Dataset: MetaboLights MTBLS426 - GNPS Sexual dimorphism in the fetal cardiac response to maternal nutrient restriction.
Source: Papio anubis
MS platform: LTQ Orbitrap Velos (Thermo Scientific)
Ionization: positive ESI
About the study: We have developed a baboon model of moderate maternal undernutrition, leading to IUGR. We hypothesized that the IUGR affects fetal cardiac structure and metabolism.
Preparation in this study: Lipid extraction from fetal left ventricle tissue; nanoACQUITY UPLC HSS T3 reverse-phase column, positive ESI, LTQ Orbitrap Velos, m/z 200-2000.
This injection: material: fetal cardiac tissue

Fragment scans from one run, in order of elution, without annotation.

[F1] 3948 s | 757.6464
m/z       abundance
-------------------
184.0264  334
185.2066  18
390.4340  19
392.4335  29
395.4685  11
418.5069  14
484.5666  22
502.5740  14
573.8266  27
574.6281  24
597.8884  17
616.9192  25
633.8156  36
657.6682  15
663.8559  14
669.8458  11
681.6600  14
697.6800  193
698.7411  259
699.7673  1000
711.9307  13
715.7834  15
721.9314  20
725.6054  16
738.9706  50
739.8333  126
740.9177  21
748.3761  13

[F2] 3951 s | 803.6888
m/z       abundance
-------------------
184.0146  1000
184.9937  211
186.0052  52
661.8483  11
662.7667  99
784.9564  53
785.9323  198

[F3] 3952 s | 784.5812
m/z       abundance
-------------------
184.0326  1000
184.8931  33
293.2983  23
311.3280  26
392.3806  37
439.4946  255
502.5222  14
511.5294  34
520.4968  14
522.4821  11
600.6995  32
601.6851  61
623.6716  42
643.7949  16
723.6646  13
724.7188  152
725.6780  255
766.1391  16
766.9178  42
767.7535  58

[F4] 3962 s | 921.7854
m/z       abundance
-------------------
368.1115  29
490.4926  31
492.5241  30
545.5380  36
551.6700  67
561.7517  30
578.7568  31
589.5484  72
624.6783  30
637.6446  123
639.7366  52
641.1841  156
642.2239  111
738.7285  154
739.6494  87
763.5865  28
772.8376  27
827.7621  28
836.7390  141
839.8123  39
845.8552  27
861.7218  150
862.6407  113
863.7938  118
875.9942  33
887.0424  82
903.8925  1000
904.8267  101

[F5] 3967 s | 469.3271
m/z       abundance
-------------------
155.1297  41
157.1799  42
170.9348  99
288.1663  43
312.3199  46
313.2182  72
325.3044  58
329.1656  1000
330.1868  89
334.7851  42
367.3322  46
368.3929  44
382.3049  42
408.4970  52
409.3246  217
410.2826  45
411.4508  161
412.7144  44
423.4980  43
430.3568  213
431.0718  182
432.3917  64
439.3601  143
440.1260  50
451.3871  685
452.5119  957
460.2670  292
461.0452  240

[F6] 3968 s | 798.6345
m/z       abundance
-------------------
184.0088  1000
184.9413  20
495.5975  14
496.5935  18
497.5488  23
504.4768  20
508.6773  18
530.4311  96
558.5279  17
608.8423  16
614.8585  29
615.7617  51
628.8149  12
635.8219  13
657.7192  78
737.9148  18
738.7504  146
739.7313  153
755.6570  68
756.7279  12
768.9435  10
779.8083  24
780.9050  95
781.9443  15
789.5121  10

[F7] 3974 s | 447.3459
m/z       abundance
-------------------
83.0706   18
85.0647   258
99.0369   212
139.8989  11
141.0622  790
148.9294  65
166.9471  17
289.1079  1000
307.1919  367
429.4570  24
431.0310  34

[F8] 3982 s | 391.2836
m/z       abundance
-------------------
71.0044   109
113.1152  276
148.9384  1000
166.9511  196
261.0442  111
279.1215  958
373.3069  38

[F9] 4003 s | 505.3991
m/z       abundance
-------------------
95.0857   1000
109.1010  885
113.0671  610
119.0843  935
122.9669  640
135.8461  602
154.0975  625
172.9474  688
188.8745  681
245.2878  815
351.8707  664
382.4384  680
426.1066  620
446.2766  783
474.1277  667

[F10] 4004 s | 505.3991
m/z       abundance
-------------------
123.0835  33
154.1767  34
193.2457  38
217.0983  28
246.2751  30
253.2183  27
281.2775  35
309.3713  83
337.7021  32
359.2641  35
401.3972  40
403.4759  29
416.4303  45
417.2268  42
431.4854  37
444.9061  64
446.4870  94
447.4092  79
449.7203  50
455.0598  29
464.3534  35
469.7560  55
471.3177  46
477.5833  54
487.7067  1000
488.5229  224
491.5232  37
496.9812  205

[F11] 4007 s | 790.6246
m/z       abundance
-------------------
183.9729  1000
184.9767  90
186.0895  29
506.4006  12
605.6492  303
649.6255  185
666.8011  12
667.6775  11
730.6517  13
731.6294  59
747.5416  120
771.8335  17
772.8221  36
773.7711  18

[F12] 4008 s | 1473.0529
m/z       abundance
-------------------
599.6605  340
600.6337  332
855.7096  45
856.6511  72
871.7013  26
873.6346  1000
874.6390  814
875.6425  21
1455.4708 13

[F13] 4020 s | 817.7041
m/z       abundance
-------------------
184.0622  1000
185.0422  236
186.0218  97
758.8042  17
799.0849  19
799.8856  266

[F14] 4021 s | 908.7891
m/z       abundance
-------------------
467.4464  73
495.4245  158
502.4201  98
504.3551  89
571.5001  69
573.6360  95
579.6149  778
589.5430  978
599.6423  82
603.6179  77
609.4794  69
611.4551  190
617.6780  1000
624.2653  89
626.4936  88
635.6796  99
649.6163  180
725.7424  92
749.7565  123
823.7594  468
848.6807  341
849.7764  356
850.6683  177
855.9640  449
857.8337  448
873.8889  805
890.8640  631
891.8955  361

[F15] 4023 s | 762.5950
m/z       abundance
-------------------
184.0204  1000
185.0091  116
186.0823  59
378.3485  21
461.4901  12
463.4805  14
489.5043  32
505.7109  12
519.6349  52
521.6593  10
524.5193  13
575.7579  68
577.7185  22
601.7173  15
621.8086  48
663.8069  13
718.9686  11
719.7172  26
744.7648  50
745.8188  84

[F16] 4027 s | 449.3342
m/z       abundance
-------------------
85.0671   106
86.1219   113
99.1038   57
139.0151  52
141.1569  422
142.0148  349
149.0924  46
221.0394  44
289.1674  338
290.1786  465
291.2280  410
294.3521  43
308.2768  185
309.2932  186
318.9090  50
389.3986  123
391.4273  108
393.4750  61
395.2841  52
410.7399  582
413.3345  151
420.4199  154
428.4423  477
429.3593  142
431.4060  1000
432.2934  243
440.7108  269
441.5203  96

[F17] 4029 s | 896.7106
m/z       abundance
-------------------
203.1496  68
217.1838  77
259.2143  96
271.2731  67
273.1842  83
315.3086  60
327.2878  70
341.3146  60
409.3671  69
477.5264  67
523.4497  61
525.4490  64
537.4943  64
545.6334  81
551.5765  66
565.5694  58
593.5453  70
661.6226  79
687.6544  59
729.6443  91
741.7635  55
797.7212  103
811.7323  134
836.6738  61
837.6834  93
838.8474  140
878.9861  108
879.8212  1000

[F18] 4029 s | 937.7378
m/z       abundance
-------------------
104.1068  183
184.0735  56
229.9562  22
248.0029  27
262.2530  48
263.9972  83
264.2678  35
305.9821  197
430.2993  27
456.3176  92
554.2915  24
580.3102  134
614.3525  31
614.6229  29
637.3693  51
638.3741  34
639.3835  1000
676.5356  129
694.5496  37
774.5147  21
800.5302  245
818.5386  378
849.6592  67
859.6041  183
860.5512  155
877.6127  230
919.6150  35
937.7467  134

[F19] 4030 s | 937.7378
m/z       abundance
-------------------
306.1185  45
580.5734  17
618.8062  13
637.5074  29
638.8619  100
639.5620  808
640.5997  16
653.4528  15
663.7120  13
664.7139  14
818.7809  42
819.8090  25
835.8028  11
849.0528  15
849.9266  71
859.8023  35
860.7867  16
874.9099  16
876.0758  12
877.7748  1000
878.8027  109
879.8177  22
895.7195  63
897.0619  20
902.2739  14
902.9903  40
919.8442  376
920.8403  43

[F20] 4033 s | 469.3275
m/z       abundance
-------------------
157.1354  41
195.1320  24
224.2508  24
245.1181  57
295.2765  43
329.3085  694
330.2573  72
381.4467  42
385.4388  33
391.4147  27
395.3946  46
408.4003  73
409.3826  217
410.4074  72
411.4556  52
427.3630  62
430.5094  915
431.4522  105
437.4545  43
439.4893  1000
440.4466  164
449.1053  27
450.8652  42
451.5379  451
452.5153  540
453.1317  24
460.4069  282
461.1658  234

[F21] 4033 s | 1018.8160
m/z       abundance
-------------------
91.0541   11
95.0853   11
294.3160  19
310.3102  137
329.9628  11
361.2725  10
392.2919  12
516.5454  13
532.5455  15
542.5673  47
560.5755  1000
578.5876  31
640.5425  37
658.5523  297

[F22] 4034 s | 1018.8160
m/z       abundance
-------------------
307.3427  14
310.3444  13
361.2953  12
560.7888  33
578.7757  30
611.6591  288
630.5904  11
658.6625  1000
750.6498  45
959.8612  16
1000.9703 261

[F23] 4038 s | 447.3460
m/z       abundance
-------------------
83.0925   18
85.0828   247
99.0411   203
141.0269  831
148.9987  71
167.0719  14
287.8523  21
289.1095  1000
307.1857  369

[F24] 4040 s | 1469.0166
m/z       abundance
-------------------
577.9474  485
579.7824  211
592.6771  393
719.7402  541
845.0006  627
864.8722  310
868.5703  792
870.6572  268
872.8918  523
890.8843  348
892.9073  272
951.9025  127
1078.2997 320
1084.2145 682
1170.2147 781
1212.0087 1000
1222.7837 389
1381.3396 741
1392.6702 623
1408.6412 457
1409.3252 932
1451.6207 515

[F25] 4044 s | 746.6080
m/z       abundance
-------------------
184.0086  562
185.0719  20
478.4626  21
605.6629  1000
606.4376  16
622.7895  12
686.8574  10
703.6199  93
728.8340  33

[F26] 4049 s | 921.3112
m/z       abundance
-------------------
146.9819  123
147.0658  132
149.0449  746
150.0433  86
151.0420  85
167.0553  100
184.0733  130
207.0323  152
209.0106  73
221.0844  905
222.0850  227
223.0803  230
225.0428  1000
226.0431  196
227.0389  219
239.0951  470
240.0961  88
281.0518  348
282.0518  132
283.0492  112
285.0091  70
299.0615  354
300.0627  98
301.0593  77
654.6155  412
738.5294  542
739.5347  224
863.5231  72

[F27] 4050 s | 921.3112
m/z       abundance
-------------------
147.0652  71
149.0448  584
150.0438  58
167.0556  93
184.0733  221
207.0321  130
209.0109  55
221.0843  1000
222.0846  265
225.0427  767
226.0429  172
239.0949  324
240.0949  107
281.0505  327
282.0514  101
295.1030  170
296.1027  68
299.0616  344
300.0612  120
355.0710  81
356.0692  63
369.1232  54
738.5301  451
776.5966  53
844.6649  132
845.6705  46
861.5423  49
862.5451  57

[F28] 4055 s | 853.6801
m/z       abundance
-------------------
95.8988   49
96.0454   53
111.8529  51
162.9557  266
164.0072  82
167.9608  62
184.0732  1000
212.7942  51
279.1758  48
284.1037  50
288.7346  53
391.9542  61
446.8708  51
495.5803  59
506.5635  48
566.1432  65
670.6053  78
690.6495  96
794.5717  95

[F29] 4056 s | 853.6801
m/z       abundance
-------------------
184.0304  38
536.9564  18
542.9229  22
552.5604  44
555.4957  24
565.6672  26
579.7280  40
580.5906  48
594.7467  21
597.4426  32
614.8836  18
646.9758  18
670.5340  77
712.9266  142
754.8976  23
761.9440  24
768.8253  70
771.9379  27
774.8188  18
792.9946  24
793.8089  79
794.7438  1000
795.7745  33
810.8342  132
822.2950  19
835.8475  199
836.8386  32
844.3962  26

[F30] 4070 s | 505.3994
m/z       abundance
-------------------
111.1004  47
123.0472  40
161.1251  31
193.2434  35
207.2240  29
225.1173  42
235.2746  32
236.2328  29
245.2885  90
269.1541  62
281.2583  35
305.3527  35
344.1823  29
351.3260  45
391.3679  34
406.9108  39
415.5063  45
431.5020  87
443.6739  38
445.4599  104
447.4171  110
449.3083  33
459.6897  79
469.7566  75
475.4851  32
487.5233  1000
489.4737  76
497.0243  121

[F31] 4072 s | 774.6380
m/z       abundance
-------------------
183.9760  1000
184.9796  73
185.9798  34
339.3267  25
385.3536  37
390.3094  113
414.3794  25
504.5060  15
505.4734  37
506.5049  20
633.6300  117
650.7350  45
651.6865  18
715.5568  10
731.6891  292
732.6552  21
755.8535  14
756.7415  69
757.8179  36

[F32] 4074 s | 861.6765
m/z       abundance
-------------------
423.4544  105
451.5541  99
479.4576  105
504.4625  125
575.7354  138
576.7190  776
602.6024  345
603.8975  221
604.7695  383
605.6213  145
709.5479  143
723.6868  114
737.8868  122
763.8290  104
797.8351  111
798.7457  106
801.8835  329
802.8039  1000
803.7872  156
810.8280  97
811.9039  237
816.0325  101
826.8406  195
829.8386  514
831.8083  109
832.8151  107
843.7441  900
844.7157  670

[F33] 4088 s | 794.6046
m/z       abundance
-------------------
183.9745  354
508.5361  15
515.4639  10
521.6608  12
523.5622  15
526.4160  34
539.4772  16
541.5664  20
597.7115  15
611.6832  30
651.6714  20
652.6158  19
653.6363  488
735.6135  1000
736.6168  90
737.6558  11
738.7028  26
751.8090  14
776.4332  21
777.8620  12

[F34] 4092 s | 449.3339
m/z       abundance
-------------------
99.0749   141
100.1138  62
142.1835  345
143.1654  81
151.1584  61
219.1767  68
289.1518  189
290.2343  512
291.2194  430
308.2605  120
309.2893  249
319.3883  41
343.8970  48
355.3452  40
389.3508  253
391.3389  70
405.8114  38
410.7488  76
413.3913  138
417.4566  37
419.6707  752
420.5121  192
421.4290  62
428.6623  147
431.4894  1000
432.5269  91
433.3026  39
438.5198  46

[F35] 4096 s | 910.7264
m/z       abundance
-------------------
211.1011  173
351.1597  94
504.4931  564
505.5211  126
565.7040  215
579.6688  114
605.6495  199
611.4875  203
612.4952  190
623.7001  118
626.4017  364
627.4537  100
651.6254  618
769.9349  102
825.8730  206
835.6254  100
847.6132  296
849.8313  99
850.7158  1000
851.7021  421
852.7159  199
861.8772  100
863.7690  207
865.7744  105
878.8719  700
879.8463  113
892.9387  821
893.8613  889

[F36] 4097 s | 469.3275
m/z       abundance
-------------------
170.8957  76
213.1211  63
253.2023  48
283.2957  103
287.0703  42
297.3320  65
307.3207  41
315.2589  47
329.2240  902
330.2300  86
351.2949  53
393.4004  50
394.8053  60
409.4020  261
410.3837  56
423.4649  41
427.4733  124
430.5294  1000
431.4726  179
433.6746  67
440.5236  47
446.4786  44
448.3839  71
450.4663  59
451.5149  475
452.4771  541
460.4290  410
461.1408  312

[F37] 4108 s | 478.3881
m/z       abundance
-------------------
109.0940  84
194.1722  39
215.1623  50
282.1366  47
341.3716  58
349.3772  74
354.3683  43
357.1462  45
379.4649  60
380.4528  47
398.2857  45
403.1978  56
404.7248  63
415.6972  39
418.1487  133
419.3352  391
420.2630  130
421.1917  144
423.1282  162
427.7944  48
432.5047  78
440.9571  37
442.7035  64
450.2062  68
460.4945  831
461.4035  1000
468.0309  63
469.5514  194

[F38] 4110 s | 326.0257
m/z       abundance
-------------------
102.9472  46
111.0902  51
112.1051  24
121.0429  34
125.0160  51
145.0373  100
162.0002  60
167.1107  51
179.9532  52
193.1907  108
199.1925  49
200.1301  41
212.2155  105
220.2389  53
222.2400  98
223.2492  102
225.1697  49
237.2271  51
240.1911  58
242.2713  79
266.0255  1000
267.2522  273
269.2578  57
284.1555  133
291.3041  80
298.1783  40
308.2630  635
309.2690  453

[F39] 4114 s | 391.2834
m/z       abundance
-------------------
71.0428   115
113.0784  266
148.9834  1000
167.0093  201
261.0564  153
277.7365  14
279.1673  888
373.4289  35
374.3923  12

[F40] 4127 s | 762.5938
m/z       abundance
-------------------
183.9700  1000
184.9768  114
185.9718  54
378.3997  17
506.5461  22
577.7149  24
621.6586  71
622.4691  12
639.6535  10
702.5905  12
704.6631  23
719.5710  57
744.2366  28
744.8452  51
745.7538  44

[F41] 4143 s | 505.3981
m/z       abundance
-------------------
109.1366  56
125.0983  36
165.0944  40
181.1553  67
209.2115  53
227.2211  50
235.1209  46
249.2648  45
269.3019  67
291.7522  48
311.3137  71
319.3281  68
333.2580  62
357.2993  39
387.2784  67
391.3438  44
417.3502  60
445.3843  84
447.4210  190
451.5138  37
459.6839  56
463.5103  52
469.5479  77
486.7319  52
487.4922  1000
488.4400  281
496.3660  119
497.0634  266

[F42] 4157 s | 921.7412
m/z       abundance
-------------------
573.7971  49
574.7167  106
575.6194  164
576.6651  297
577.6422  120
599.6736  415
600.6369  574
601.7193  429
602.7497  401
603.6719  173
621.6772  108
622.6899  162
623.7700  147
624.7029  215
625.7469  217
626.6871  122
627.7851  46
648.7056  103
649.7784  79
650.7404  47
837.8364  320
862.9261  63
863.7664  101
864.8564  424
887.0676  64
903.9905  46
904.9508  641
905.8930  1000

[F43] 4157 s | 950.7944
m/z       abundance
-------------------
100.9982  122
157.0389  126
252.7523  137
301.7201  135
313.2727  305
351.2269  211
376.8500  128
584.0721  142
599.5040  406
600.5046  246
621.4865  699
622.4935  479
623.5026  404
624.5091  244
645.4842  1000
646.4867  686
672.5109  177
693.4839  822
694.4904  736
695.5092  191
714.0689  159
816.1785  167
820.1549  139

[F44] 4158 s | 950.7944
m/z       abundance
-------------------
351.2914  51
493.4852  23
509.7550  23
599.6642  22
600.7058  24
603.7645  53
621.5673  873
622.6423  560
623.6459  178
624.6297  53
645.6429  1000
646.5958  764
647.5670  250
669.5244  23
671.6453  88
673.8644  24
693.6029  876
694.5930  813
695.6737  157
763.7959  21
808.7820  21
810.7199  25
890.9703  47
913.8744  23
932.0131  23
933.0496  87
934.0157  63
935.6882  23

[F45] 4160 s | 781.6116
m/z       abundance
-------------------
197.0041  1000
237.0680  65
495.3442  88
507.5648  85
508.5587  71
509.5094  231
510.5217  240
521.4785  85
522.5445  107
523.6191  111
524.5115  90
529.5161  89
535.4702  121
536.5206  123
537.6033  91
538.5852  79
571.5966  122
585.6329  171
597.6124  133
657.6120  83
671.5453  89
685.5588  119
699.5651  124
721.5751  161
722.5852  210
725.6351  79
749.6791  302
763.5768  165

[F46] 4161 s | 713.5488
m/z       abundance
-------------------
189.2067  37
197.0569  1000
203.1952  44
237.0911  88
257.3213  37
271.2721  35
325.3989  48
435.5280  38
481.5192  38
495.5377  35
503.5890  115
507.5604  43
509.5445  63
517.6057  149
529.5949  108
535.5166  62
549.5959  44
563.6166  51
575.6254  41
577.5723  63
589.5798  36
603.5617  75
617.7162  87
631.6977  138
643.6182  61
681.7589  275
682.7458  39
695.7411  264

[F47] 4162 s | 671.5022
m/z       abundance
-------------------
197.0165  1000
211.0341  40
237.0688  90
269.2703  39
283.2357  39
297.3488  35
299.3158  34
351.3477  41
419.3753  89
461.4614  94
473.5081  41
475.4647  161
479.3676  34
487.4772  110
493.4246  35
507.4699  36
509.4860  56
521.5909  34
533.4921  36
547.4449  51
561.4156  70
575.4401  70
589.6487  56
601.4781  50
639.5688  347
640.5953  57
643.5922  78
653.6253  250

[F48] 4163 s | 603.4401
m/z       abundance
-------------------
153.9388  38
169.0296  54
197.0424  1000
201.2022  33
211.1164  35
229.1386  34
237.1202  97
257.1835  51
263.1716  34
269.2245  34
283.1907  38
297.3275  37
339.2598  32
351.3672  77
393.3889  72
407.4448  112
419.4980  84
439.3480  33
467.4957  35
493.4156  62
507.4326  65
521.4201  73
533.4550  44
539.3954  45
547.4659  70
571.5060  357
575.5187  61
585.5545  289

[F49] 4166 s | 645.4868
m/z       abundance
-------------------
153.9794  58
163.2114  39
182.0386  40
197.0280  1000
231.2383  45
237.1319  94
299.3228  35
339.3654  46
393.4466  84
435.4658  165
441.4272  40
447.4686  67
461.5443  98
467.4876  51
495.4815  45
509.5963  49
535.5042  57
549.6224  56
563.5663  77
575.6524  42
585.4861  55
595.5903  62
613.5751  200
614.5658  34
617.6694  34
627.6821  354
628.7512  95
637.1589  35

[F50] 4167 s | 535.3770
m/z       abundance
-------------------
151.0780  50
189.2216  38
197.0493  1000
197.7741  35
211.1571  36
235.2027  47
237.1877  172
257.2355  57
261.2234  37
263.1168  42
269.2564  44
283.3392  80
325.3425  110
327.3590  54
339.3813  101
411.3471  36
439.3160  48
453.5390  66
465.5677  63
477.3558  59
479.4422  59
485.5527  53
493.2940  37
499.5766  60
503.4796  366
504.5666  44
517.5889  529
518.5140  53

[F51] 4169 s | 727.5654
m/z       abundance
-------------------
197.0590  1000
364.3905  178
365.3422  266
390.4485  129
391.4021  155
483.1328  82
509.5534  60
511.5325  78
517.6140  108
531.8661  123
535.6123  69
549.5690  96
586.6833  86
589.6620  72
629.7589  90
631.6387  64
633.7216  85
645.6617  100
667.7462  124
668.7166  317
669.8376  93
671.7377  92
677.7648  85
691.7696  60
695.7036  301
696.6494  92
709.8524  487
710.7804  114
